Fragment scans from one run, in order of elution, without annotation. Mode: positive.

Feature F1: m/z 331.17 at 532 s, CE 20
120.09(89)
121.09(8)
131.05(2)
149.07(3)
166.09(100)
167.09(10)
168.07(3)

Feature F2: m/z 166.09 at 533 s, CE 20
79.06(3)
93.07(4)
103.06(22)
107.05(3)
120.09(100)
121.09(10)
131.05(3)

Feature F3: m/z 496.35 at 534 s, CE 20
86.10(2)
104.11(48)
105.11(3)
166.09(2)
184.08(55)
185.08(3)
258.12(2)
313.28(2)
478.34(5)
496.35(100)

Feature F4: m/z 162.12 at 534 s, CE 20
79.06(4)
91.06(3)
93.07(3)
103.06(30)
107.05(4)
120.09(100)
131.05(2)
162.12(15)

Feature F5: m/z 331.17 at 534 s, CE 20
120.09(89)
121.09(8)
131.05(3)
149.06(3)
166.09(100)
167.09(10)

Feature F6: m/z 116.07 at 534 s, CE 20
68.05(2)
70.07(100)
71.07(8)
91.06(4)
103.06(7)
116.07(12)

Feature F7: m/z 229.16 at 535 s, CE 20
70.07(60)
95.09(12)
116.08(27)
121.09(21)
142.09(47)
167.10(13)
229.16(100)

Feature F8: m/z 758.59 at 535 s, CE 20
166.09(4)
184.08(90)
185.08(7)
758.58(100)

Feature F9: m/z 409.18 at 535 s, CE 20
120.09(48)
166.09(100)
227.07(13)
244.10(23)

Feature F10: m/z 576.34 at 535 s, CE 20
120.09(23)
166.09(100)
167.10(13)

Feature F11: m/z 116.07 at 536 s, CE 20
70.07(100)
71.07(3)
116.07(11)

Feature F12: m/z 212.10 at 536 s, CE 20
72.08(19)
88.08(5)
90.10(16)
123.02(21)
168.07(9)
212.10(100)

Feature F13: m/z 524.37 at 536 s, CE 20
86.10(3)
104.11(46)
105.12(3)
116.07(4)
166.09(1)
184.08(46)
185.08(3)
506.37(5)
507.37(1)
522.36(15)
524.38(100)

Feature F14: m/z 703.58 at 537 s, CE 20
184.08(100)
185.08(6)
701.57(9)
703.58(45)

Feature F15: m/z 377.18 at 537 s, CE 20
212.10(100)
213.10(7)
214.10(5)

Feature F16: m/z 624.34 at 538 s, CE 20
166.09(100)

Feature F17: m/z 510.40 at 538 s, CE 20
104.11(100)
116.07(28)
184.08(25)
508.39(87)
510.36(45)
510.40(59)

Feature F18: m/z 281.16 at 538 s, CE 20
70.07(18)
116.08(100)
117.08(5)

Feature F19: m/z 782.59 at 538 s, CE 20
116.08(20)
184.08(100)
782.58(58)

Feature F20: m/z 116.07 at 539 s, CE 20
70.07(100)
71.07(5)
116.08(12)

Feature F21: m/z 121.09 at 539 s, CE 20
65.04(2)
77.04(23)
91.06(31)
93.07(17)
95.05(14)
102.05(4)
103.06(100)
104.06(9)
105.05(35)
118.07(3)
121.09(13)

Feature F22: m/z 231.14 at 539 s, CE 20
70.07(28)
116.08(100)
117.08(5)

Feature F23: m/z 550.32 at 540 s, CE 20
70.07(3)
104.11(2)
116.08(100)
117.08(4)
548.29(6)

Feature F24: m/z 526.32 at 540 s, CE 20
104.11(48)
105.11(2)
116.08(38)
117.08(2)
184.08(51)
185.08(3)
506.37(5)
524.38(100)
526.38(6)

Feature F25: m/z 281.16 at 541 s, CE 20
70.07(17)
116.08(100)
117.08(5)

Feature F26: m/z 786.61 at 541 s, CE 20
184.08(100)
784.59(43)
786.61(81)

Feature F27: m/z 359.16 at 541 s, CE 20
70.07(7)
116.08(100)
117.08(6)

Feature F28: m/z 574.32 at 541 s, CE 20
116.08(100)
117.08(7)
166.09(14)

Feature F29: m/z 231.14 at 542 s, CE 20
70.07(26)
116.07(100)
117.08(5)

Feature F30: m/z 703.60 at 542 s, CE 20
184.08(100)
185.08(6)
496.35(3)
701.57(7)
703.58(47)

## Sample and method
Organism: Homo sapiens
MS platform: Bruker Impact II QqTOF
Preparation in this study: Serum extracted with methanol and methyl tert-butyl ether, polar phase reconstituted in acetonitrile/water; HILIC (SeQuant ZIC-pHILIC) LC-MS/MS on Bruker Impact II QqTOF, data-dependent acquisition, positive mode.
Clinical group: compensated NAFLD-related cirrhosis
Method: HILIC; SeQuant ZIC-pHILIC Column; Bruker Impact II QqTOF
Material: serum
This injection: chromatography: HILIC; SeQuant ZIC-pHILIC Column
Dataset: Cirrhosis-related metabolomics study
Repository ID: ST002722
